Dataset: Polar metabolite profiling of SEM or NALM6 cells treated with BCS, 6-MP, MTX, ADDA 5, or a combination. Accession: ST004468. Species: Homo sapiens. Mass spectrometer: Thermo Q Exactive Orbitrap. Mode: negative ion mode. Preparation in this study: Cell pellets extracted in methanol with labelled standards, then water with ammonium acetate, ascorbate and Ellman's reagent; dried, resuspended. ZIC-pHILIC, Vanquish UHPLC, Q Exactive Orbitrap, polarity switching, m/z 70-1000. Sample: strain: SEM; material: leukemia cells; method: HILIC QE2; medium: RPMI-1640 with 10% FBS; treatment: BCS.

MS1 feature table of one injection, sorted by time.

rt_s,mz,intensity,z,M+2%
113,179.018,2.8e5,-,-
113,818.558,2.7e5,1,-
113,382.998,2.5e5,-,-
113,94.753,2.2e5,-,-
113,135.987,2.0e5,-,-
113,269.248,1.8e5,-,-
113,848.606,1.8e5,1,-
113,844.574,1.8e5,-,-
113,241.218,1.7e5,-,-
114,227.022,3.0e6,-,-
114,364.986,2.6e6,1,10
114,347.035,2.2e6,1,4
114,454.969,2.0e6,-,-
114,374.246,1.4e6,1,-
114,265.029,1.2e6,1,-
114,422.967,6.9e5,-,-
114,422.973,4.7e5,-,-
114,248.080,3.5e5,2,-
114,337.013,3.0e5,-,-
114,654.304,2.7e5,-,-
114,410.979,2.4e5,-,-
114,334.002,2.4e5,-,-
114,422.958,2.1e5,-,-
114,363.979,2.1e5,-,-
114,422.766,2.0e5,-,-
114,341.061,1.8e5,-,-
114,423.035,2.0e5,-,-
116,91.022,3.2e5,-,-
116,239.129,2.3e5,-,-
119,503.973,1.8e5,-,-
119,152.990,2.6e6,1,11
119,94.981,2.0e6,-,-
119,228.014,1.9e6,-,-
119,309.171,1.9e6,1,-
119,425.994,1.8e6,-,-
119,408.981,1.1e6,1,-
119,91.030,6.7e5,-,-
119,420.033,5.8e5,-,-
119,193.009,4.8e5,-,-
119,391.024,4.6e5,-,-
119,279.160,4.6e5,1,-
119,393.022,4.1e5,1,-
119,212.003,3.7e5,-,-
119,185.970,3.7e5,-,-
119,269.139,3.6e5,-,-
119,763.564,3.4e5,-,-
119,455.972,3.3e5,-,-
119,151.982,3.3e5,-,-
119,257.990,3.3e5,-,-
119,551.955,3.1e5,-,-
119,379.203,3.0e5,-,-
119,378.974,3.0e5,-,-
119,244.009,3.0e5,-,-
119,639.901,2.7e5,-,-
119,228.023,2.7e5,-,-
119,290.990,2.7e5,-,-
119,352.981,2.6e5,-,-
119,110.992,2.6e5,-,-
119,275.006,2.4e5,-,-
119,76.970,2.4e5,-,-
119,332.975,2.3e5,-,-
119,108.005,2.3e5,-,-
119,318.998,2.3e5,-,-
119,239.060,2.2e5,-,-
119,105.752,2.1e5,-,-
119,205.160,2.0e5,-,-
119,223.029,2.0e5,-,-
119,122.992,1.9e5,-,-
119,249.150,1.9e5,-,-
119,751.552,1.9e5,-,-
119,225.011,1.8e5,-,-
119,251.483,1.7e5,-,-
120,171.140,1.1e6,-,-
120,199.171,4.3e5,-,-
120,124.000,4.1e5,-,-
120,185.156,3.1e5,-,-
120,219.176,2.5e5,-,-
120,233.155,1.9e5,-,-
121,456.973,7.3e5,1,38
121,349.977,4.6e5,-,-
122,76.988,3.2e5,-,-
123,498.289,2.4e5,1,-
123,350.984,2.2e5,-,-
123,584.358,2.1e5,1,-
125,333.092,1.1e6,1,-
125,96.960,1.9e5,-,-
125,96.970,1.7e5,-,-
126,192.050,2.7e6,1,5
126,143.109,1.9e6,1,-
126,165.042,1.3e6,-,-
126,289.102,7.1e5,1,-
126,138.003,6.2e5,-,-
126,212.013,2.7e5,-,-
126,376.062,2.6e5,-,-
126,149.011,2.3e5,-,-
126,221.083,2.0e5,-,-
126,556.327,1.8e5,-,-
127,242.052,1.1e6,-,-
128,109.042,2.7e6,-,-
128,274.003,2.4e6,1,4
128,132.058,2.0e6,-,-
128,148.053,1.9e6,-,-
128,134.037,1.9e6,-,-
128,394.965,1.6e6,1,7
128,120.058,1.5e6,-,-
128,133.053,1.4e6,-,-
128,163.064,1.4e6,-,-
128,258.008,1.3e6,1,-
128,131.038,1.3e6,-,-
128,210.042,1.2e6,-,-
128,130.042,1.1e6,-,-
128,119.026,1.1e6,-,-
128,157.053,8.9e5,-,-
128,164.048,8.4e5,-,-
128,175.064,7.9e5,-,-
128,147.069,7.4e5,-,-
128,150.032,7.1e5,-,-
128,160.053,6.9e5,-,-
128,123.021,6.7e5,-,-
128,149.048,6.6e5,-,-
128,152.048,6.5e5,-,-
128,159.069,6.5e5,-,-
128,166.063,6.4e5,-,-
128,146.037,6.3e5,-,-
128,161.048,6.2e5,-,-
128,187.064,6.0e5,-,-
128,191.059,6.0e5,-,-
128,178.063,5.9e5,-,-
128,189.079,5.4e5,-,-
128,173.048,5.2e5,-,-
128,135.021,5.2e5,-,-
128,179.059,5.1e5,-,-
128,138.032,4.9e5,-,-
128,177.079,4.9e5,-,-
128,202.074,4.7e5,-,-
128,205.074,4.6e5,-,-
128,245.972,4.5e5,-,-
128,138.069,4.4e5,-,-
128,146.074,4.1e5,-,-
128,140.048,3.9e5,-,-
128,193.074,3.9e5,-,-
128,174.068,3.8e5,-,-
128,138.987,3.7e5,-,-
128,216.090,3.5e5,-,-
128,172.064,3.5e5,-,-
128,163.053,3.4e5,-,-
128,214.074,3.4e5,-,-
128,159.032,3.3e5,-,-
128,201.079,3.2e5,-,-
128,173.084,3.0e5,-,-
128,232.084,3.0e5,-,-
128,154.063,2.9e5,-,-
128,165.032,2.8e5,-,-
128,229.987,2.7e5,-,-
128,137.048,2.6e5,-,-
128,228.089,2.5e5,-,-
128,198.079,2.4e5,-,-
128,176.084,2.2e5,-,-
128,164.084,2.0e5,-,-
128,126.021,2.0e5,-,-
128,142.042,1.9e5,-,-
128,156.058,1.8e5,-,-
128,124.042,1.8e5,-,-
128,160.064,1.7e5,-,-
128,229.073,1.7e5,-,-
128,229.959,1.7e5,-,-
129,272.050,7.8e5,1,12
129,316.040,3.5e5,1,-
129,332.071,3.5e5,1,-
129,76.988,2.7e5,-,-
129,73.017,1.7e5,-,-
129,448.307,1.7e5,1,-
132,243.180,6.5e5,-,-
132,272.062,1.8e6,1,3
132,284.050,5.2e5,1,-
132,378.023,5.1e5,-,-
133,254.052,8.2e5,1,5
133,393.981,1.9e5,1,-
134,457.054,6.1e5,1,7
134,770.058,4.9e5,-,-
134,123.016,4.6e5,-,-
134,197.997,4.1e5,-,-
134,152.019,3.0e5,-,-
134,154.008,2.8e5,-,-
134,848.007,2.5e5,-,-
134,413.064,2.2e5,1,-
134,182.039,1.8e5,-,-
135,268.073,3.0e6,1,-
135,129.094,2.4e6,1,-
135,151.011,6.3e5,-,-
135,868.576,2.9e5,1,-
135,767.547,2.2e5,-,-
135,185.119,1.9e5,-,-
136,228.161,1.2e6,1,-
136,820.574,8.7e5,-,-
136,171.104,5.4e5,-,-
136,846.592,4.7e5,1,-
136,295.898,3.7e5,-,-
136,763.565,3.1e5,1,-
136,818.558,2.9e5,-,-
136,750.549,2.7e5,1,-
136,870.591,2.7e5,1,-
136,260.050,2.6e5,-,-
136,722.515,2.5e5,-,-
136,323.035,2.4e5,-,-
136,848.606,2.3e5,-,-
138,231.975,2.4e5,-,-
138,847.005,5.1e5,-,-
138,277.083,3.2e5,-,-
138,359.172,1.8e5,-,-
139,222.982,9.0e5,-,-
139,153.024,5.4e5,-,-
139,107.045,4.7e5,-,-
139,646.987,4.7e5,1,14
139,204.078,2.8e5,-,-
139,547.078,2.7e5,-,-
139,446.971,1.7e5,-,-
139,237.125,1.7e5,-,-
141,458.067,4.6e5,1,-
141,527.034,3.7e5,1,9
141,428.056,2.2e5,1,-
141,400.061,2.0e5,1,-
141,255.060,4.1e5,-,-
141,88.004,2.9e5,-,-
141,276.011,2.8e5,2,-
141,164.060,2.1e5,-,-
142,561.149,3.5e5,1,-
142,560.993,3.0e5,1,-
142,236.003,2.5e6,1,4
142,199.976,2.2e6,-,-
142,334.050,1.3e6,1,5
142,277.029,1.2e6,1,6
142,127.986,9.6e5,-,-
142,129.057,9.3e5,-,-
142,279.992,8.4e5,1,-
142,518.051,8.2e5,-,-
142,201.973,7.1e5,-,-
142,157.088,3.5e5,-,-
142,206.058,2.8e5,-,-
142,396.033,2.7e5,1,-
142,206.005,2.1e5,-,-
142,267.062,2.1e5,-,-
142,101.061,2.0e5,-,-
142,93.034,2.0e5,-,-
142,430.072,1.7e5,-,-
144,161.037,2.9e6,-,-
144,136.054,1.8e6,1,-
144,192.013,1.6e6,-,-
144,137.037,1.3e6,1,-
144,141.984,1.2e6,-,-
144,105.047,1.0e6,-,-
144,117.047,1.0e6,-,-
144,122.026,8.8e5,-,-
144,134.050,7.3e5,-,-
144,257.981,6.9e5,1,-
144,394.965,6.8e5,-,-
144,108.066,6.4e5,-,-
144,150.045,5.8e5,-,-
144,497.093,3.7e5,1,-
144,143.981,3.6e5,-,-
144,140.037,2.5e5,-,-
144,108.046,2.4e5,-,-
144,552.093,2.2e5,-,-
144,263.067,1.8e5,-,-
144,185.987,1.7e5,-,-
145,584.111,2.2e5,1,-
145,95.025,1.2e6,-,-
145,167.047,9.7e5,-,-
145,94.030,7.6e5,-,-
145,112.042,7.2e5,-,-
145,106.018,7.0e5,-,-
145,93.046,5.5e5,-,-
145,253.047,4.8e5,-,-
145,491.105,2.9e5,1,-
148,306.985,1.7e6,-,-
148,333.013,1.6e6,-,-
148,126.997,1.4e6,-,-
148,661.056,1.3e6,1,11
148,107.037,1.2e6,-,-
148,591.158,1.1e6,1,2
148,515.981,7.5e5,1,-
148,242.013,6.8e5,1,-
148,128.994,4.6e5,-,-
148,268.072,4.3e5,-,-
148,153.024,4.3e5,-,-
148,176.036,3.7e5,-,-
148,108.021,3.4e5,-,-
148,90.010,3.1e5,-,-
148,277.083,2.6e5,-,-
148,278.013,2.3e5,-,-
148,124.017,2.2e5,-,-
148,220.019,2.1e5,-,-
148,276.987,2.1e5,-,-
148,336.977,2.1e5,-,-
148,193.026,2.0e5,-,-
148,265.028,1.8e5,-,-
148,347.035,1.7e5,-,-
150,147.058,1.2e6,-,-
150,136.055,1.1e6,-,-
150,203.002,2.7e5,-,-
150,119.063,1.9e5,-,-
154,274.002,7.7e5,-,-
154,119.026,7.0e5,-,-
154,394.965,6.4e5,1,-
154,257.981,6.2e5,-,-
154,164.047,4.8e5,-,-
154,161.048,4.6e5,-,-
154,177.031,4.4e5,-,-
154,176.048,3.8e5,-,-
154,178.063,3.4e5,-,-
154,205.074,3.2e5,-,-
154,135.022,3.0e5,-,-
154,194.058,2.4e5,-,-
154,213.079,2.4e5,-,-
154,190.074,2.3e5,-,-
154,221.068,2.3e5,-,-
154,214.074,2.3e5,-,-
154,192.079,2.2e5,-,-
154,190.063,2.2e5,-,-
154,158.037,2.1e5,-,-
154,258.007,2.0e5,-,-
154,176.084,1.9e5,-,-
154,245.971,1.8e5,-,-
154,204.090,1.8e5,-,-
154,228.089,1.8e5,-,-
154,165.079,1.7e5,-,-
156,136.055,8.3e5,-,-
156,111.021,7.8e5,-,-
156,172.992,5.1e5,-,-
156,113.037,4.8e5,-,-
156,152.048,4.2e5,-,-
156,153.032,3.2e5,-,-
156,166.063,3.2e5,-,-
156,140.048,3.1e5,-,-
156,172.053,2.2e5,-,-
156,205.062,2.2e5,-,-
156,870.590,2.1e5,-,-
156,767.547,1.9e5,-,-
156,183.995,1.7e5,-,-
156,139.016,1.7e5,-,-
156,129.032,1.7e5,-,-
157,135.053,9.6e5,-,-
157,122.008,5.9e5,-,-
157,272.050,4.8e5,-,-
157,547.963,4.5e5,-,-
157,290.990,2.5e5,-,-
157,646.987,2.5e5,-,-
157,210.024,2.4e5,-,-
157,337.991,1.8e5,1,-
157,549.959,1.7e5,-,-
162,94.981,1.9e6,-,-
162,107.062,1.1e6,-,-
162,91.022,6.9e5,-,-
162,135.053,5.8e5,-,-
162,461.041,5.5e5,-,-
162,136.055,5.0e5,-,-
162,135.053,4.0e5,-,-
162,141.022,2.0e5,-,-
163,83.014,3.8e5,-,-
163,192.067,2.2e5,-,-
163,220.019,2.0e5,-,-
163,426.955,1.7e5,-,-
165,73.017,5.1e5,-,-
167,261.937,4.4e5,1,-
167,552.093,3.8e5,1,-
168,161.990,7.2e5,-,-
168,126.013,6.6e5,-,-
168,136.995,4.6e5,-,-
168,272.050,4.3e5,1,-
168,101.061,2.9e5,-,-
168,135.053,2.7e5,-,-
168,204.078,2.5e5,-,-
168,548.061,2.2e5,-,-
168,128.010,2.0e5,-,-
168,410.960,2.0e5,-,-
169,310.003,4.5e5,1,-
170,257.981,2.8e5,-,-
170,198.079,2.7e5,-,-
170,142.042,2.1e5,-,-
170,228.089,2.0e5,-,-
170,185.084,2.0e5,-,-
170,184.063,1.8e5,-,-
172,446.971,1.0e6,-,-
172,413.942,8.8e5,1,11
172,170.010,5.3e5,-,-
172,90.010,4.2e5,-,-
172,522.082,3.3e5,-,-
172,220.019,2.7e5,-,-
172,533.992,2.5e5,-,-
172,338.100,2.3e5,1,-
173,144.031,3.5e5,-,-
173,84.009,3.2e5,-,-
175,164.990,1.7e6,1,-
175,138.003,8.1e5,-,-
175,247.073,7.1e5,-,-
175,163.052,6.8e5,-,-
175,219.078,6.2e5,-,-
175,260.028,5.4e5,2,-
175,519.069,4.6e5,1,-
175,846.592,2.8e5,1,-
